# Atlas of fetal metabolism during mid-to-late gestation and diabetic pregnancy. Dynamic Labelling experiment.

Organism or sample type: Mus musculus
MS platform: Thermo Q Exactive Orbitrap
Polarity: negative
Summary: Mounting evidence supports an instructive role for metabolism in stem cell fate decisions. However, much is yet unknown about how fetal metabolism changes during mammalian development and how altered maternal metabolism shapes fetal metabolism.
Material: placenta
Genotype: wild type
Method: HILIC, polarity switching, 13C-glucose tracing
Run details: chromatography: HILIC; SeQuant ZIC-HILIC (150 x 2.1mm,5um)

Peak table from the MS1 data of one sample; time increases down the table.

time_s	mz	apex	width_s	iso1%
900	172.1411	7.3e3	20	-
900	257.9239	6.9e3	53	-
903	116.9312	9.0e3	107	-
903	215.0917	8.0e3	73	-
903	194.9140	6.9e3	73	-
903	139.0751	6.7e3	27	-
906	272.8825	1.1e5	266	-
906	156.8935	1.0e4	319	-
906	235.1329	8.3e3	47	-
906	461.1582	8.3e3	20	-
906	197.9567	8.2e3	23	-
906	154.0496	7.6e3	30	-
906	207.1378	6.5e3	43	-
910	273.8823	2.3e4	240	-
910	250.0358	1.3e4	613	-
910	226.1075	7.8e3	33	-
910	141.0291	7.6e3	53	-
910	426.8565	7.2e3	30	-
910	165.0769	6.5e3	27	-
913	312.1712	1.9e4	699	-
913	350.8594	9.4e3	97	-
913	156.9197	8.7e3	67	-
913	525.9721	7.1e3	23	-
916	433.9477	1.2e4	227	-
916	290.8876	9.7e3	157	-
916	128.0703	7.7e3	23	-
919	139.9367	1.5e4	728	-
919	542.7896	1.3e4	200	-
923	476.8173	2.1e4	519	-
923	253.9053	9.4e3	26	-
923	172.9913	8.0e3	123	-
926	274.8799	1.0e4	90	-
926	456.8256	7.6e3	37	-
929	582.7819	8.6e3	34	-
933	498.7981	1.3e4	351	-
933	125.0594	1.0e4	406	-
933	454.8366	8.2e3	56	-
936	675.8997	9.2e3	93	-
936	184.0609	7.2e3	33	-
936	213.1485	6.6e3	30	-
